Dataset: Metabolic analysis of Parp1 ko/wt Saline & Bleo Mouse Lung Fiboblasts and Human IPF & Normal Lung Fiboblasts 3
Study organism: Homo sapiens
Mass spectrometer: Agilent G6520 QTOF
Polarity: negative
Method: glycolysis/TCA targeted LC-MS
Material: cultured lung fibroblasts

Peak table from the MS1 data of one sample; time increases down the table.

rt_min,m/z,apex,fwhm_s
18.62,249.032,1.2e3,22
18.62,420.006,1.1e3,14
18.62,232.915,1.1e3,4
18.64,497.980,2.0e3,15
18.64,475.932,1.1e3,15
18.65,437.975,2.4e3,14
18.65,511.905,1.1e3,12
18.65,457.964,1.1e3,16
18.67,706.998,1.4e3,19
18.67,261.062,8.7e2,20
18.69,473.937,1.9e3,14
18.69,246.889,9.8e2,10
18.75,210.915,1.5e3,25
18.75,232.919,1.5e3,29
18.75,285.097,8.4e2,10
18.77,249.034,1.3e3,26
18.77,136.936,1.0e3,32
18.77,192.900,9.0e2,29
18.77,171.099,8.5e2,21
18.79,248.876,8.6e2,32
18.79,193.052,7.9e2,9
18.79,272.865,7.6e2,11
18.82,116.969,1.4e3,32
18.82,132.867,7.4e2,17
18.87,270.931,9.7e2,19
18.89,286.836,8.0e2,61
18.92,132.940,2.1e3,18
18.92,556.891,1.3e3,17
18.94,459.927,9.4e2,13
18.94,336.015,9.4e2,19
18.94,594.851,8.6e2,12
18.95,534.852,2.0e3,20
18.95,518.880,1.1e3,21
18.95,882.886,9.4e2,17
18.95,884.875,8.1e2,15
18.95,484.964,7.3e2,16
18.97,135.031,2.7e3,18
18.97,404.995,1.9e3,20
18.97,496.887,1.7e3,21
18.97,717.068,1.4e3,16
18.97,267.072,1.2e3,19
18.97,480.910,1.1e3,18
18.97,828.957,9.9e2,9
18.97,920.857,8.8e2,10
18.97,886.893,7.8e2,9
18.99,770.996,3.5e3,13
18.99,482.968,2.9e3,20
18.99,755.022,1.5e3,13
18.99,1081.084,1.3e3,8
18.99,792.983,1.1e3,12
18.99,246.886,8.9e2,12
18.99,830.975,7.5e2,8
18.99,866.912,7.4e2,14
19.00,532.857,1.7e3,19
19.00,520.923,1.4e3,17
19.00,390.960,1.4e3,12
19.00,421.974,1.0e3,16
19.00,370.021,9.9e2,16
19.00,466.994,9.8e2,20
19.00,1119.043,9.7e2,12
19.02,386.994,3.3e3,19
19.02,442.952,3.0e3,20
19.02,406.982,2.0e3,17
19.02,808.959,2.0e3,14
19.02,844.926,1.6e3,14
19.02,445.009,1.6e3,8
19.02,846.920,1.2e3,16
19.02,868.945,8.8e2,6
19.02,756.000,8.2e2,12
19.02,289.067,7.9e2,8
19.02,1043.134,7.7e2,10
19.04,343.071,1.9e3,24
19.04,210.999,1.3e3,18
19.04,516.884,1.3e3,18
19.04,500.915,8.5e2,20
19.04,536.846,8.3e2,24
19.05,353.002,2.3e3,12
19.05,425.012,1.1e3,14
19.05,498.882,1.0e3,21
19.05,158.988,8.4e2,30
19.05,978.976,8.0e2,29
19.07,305.056,9.4e2,6
19.07,150.944,8.8e2,17
19.07,494.903,8.2e2,16
19.09,259.021,1.3e3,62
19.09,594.844,8.6e2,22
19.09,390.955,7.7e2,10
19.10,308.881,7.7e2,9
19.12,406.985,1.2e3,5
19.12,755.985,9.7e2,33
19.12,581.956,8.3e2,37
19.14,275.017,1.5e3,16
19.14,1005.969,1.0e3,112
19.14,220.886,8.3e2,19
19.15,270.933,1.3e3,19
19.19,843.382,1.0e3,18
19.19,246.887,1.0e3,18
19.19,206.867,8.5e2,10
19.19,561.918,8.3e2,8
19.19,332.020,7.8e2,10
19.20,176.983,1.6e3,84
19.20,232.921,1.4e3,13
19.20,285.097,8.6e2,25
19.24,250.961,8.7e2,10
19.25,378.834,9.0e2,6
19.25,154.995,8.3e2,6
19.27,286.931,1.4e3,14
19.27,344.035,8.1e2,8
19.29,304.905,1.8e3,16
19.29,116.025,1.6e3,13
19.29,288.926,7.3e2,7
19.30,496.908,9.5e2,8
19.30,324.887,8.1e2,16
19.32,266.931,1.9e3,17
19.32,147.029,1.3e3,14
19.32,326.950,1.2e3,13
19.32,340.862,1.1e3,14
19.32,376.840,1.0e3,17
19.32,192.900,9.7e2,10
19.34,87.009,1.8e3,12
19.34,85.029,1.0e3,26
19.34,234.994,9.6e2,16
19.35,662.153,2.1e3,14
19.35,780.025,1.5e3,135
19.35,213.001,1.4e3,14
19.35,330.573,1.3e3,14
19.35,241.216,1.2e3,79
19.35,700.112,9.8e2,12
19.35,856.981,9.0e2,44
19.37,309.954,2.1e3,17
19.39,273.003,1.3e3,19
19.39,310.959,1.1e3,7
19.39,152.938,8.9e2,46
19.40,742.064,7.9e2,8
19.40,133.012,7.7e2,9
19.42,116.970,1.2e3,52
19.42,227.200,8.8e2,21
19.42,134.939,8.7e2,18
19.45,157.122,1.5e3,216
19.45,285.099,8.8e2,63
19.47,369.588,2.4e3,15
19.47,778.141,2.0e3,16
19.47,256.236,1.6e3,49
19.47,654.936,1.0e3,13
19.47,230.847,8.4e2,17
19.47,779.141,7.7e2,7
19.47,121.030,7.7e2,17
19.49,740.184,2.6e3,15
19.50,129.019,3.4e3,25
19.50,1042.041,1.5e3,45
19.50,816.096,1.1e3,16
19.50,558.066,1.1e3,21
19.50,755.982,8.9e2,19
19.50,261.061,8.6e2,18
19.50,1080.008,7.6e2,70
19.52,579.025,3.0e3,16
19.52,616.978,1.9e3,14
19.52,706.992,1.7e3,71
19.52,827.984,1.2e3,75
19.52,691.974,1.1e3,73
19.52,184.984,8.3e2,11
19.54,402.992,1.1e3,14
19.54,248.874,9.7e2,7
19.54,308.878,9.4e2,7
19.54,194.947,9.4e2,53
19.54,370.093,8.4e2,6
19.54,780.133,8.1e2,16
19.55,133.008,7.9e2,7
19.55,176.042,7.5e2,30
19.64,304.776,1.0e3,22
19.65,984.006,1.3e3,31
19.67,220.887,1.0e3,95
19.69,270.932,1.4e3,27
19.69,152.937,9.3e2,11
19.69,344.030,7.3e2,13
19.70,92.928,9.0e2,38
19.72,115.075,7.9e2,47
19.72,325.029,7.8e2,9
19.75,281.248,1.2e3,65
19.79,487.284,1.1e3,54
19.79,651.095,1.0e3,19
19.80,310.803,9.1e2,10
19.82,1062.017,2.6e3,128
19.82,959.981,1.6e3,5
19.82,605.996,1.5e3,85
19.82,261.058,1.2e3,32
19.82,284.269,1.0e3,9
19.82,158.990,8.5e2,22
19.84,152.939,8.2e2,23
19.85,174.951,1.8e3,29
19.85,302.781,8.5e2,15
19.85,368.759,7.6e2,6
19.85,155.946,7.4e2,60
19.87,132.938,3.1e3,272
19.87,270.936,1.5e3,4
19.87,134.937,9.4e2,35
19.87,193.052,9.1e2,15
19.87,230.848,8.2e2,12
19.89,114.980,9.8e2,61
19.89,112.895,9.7e2,150
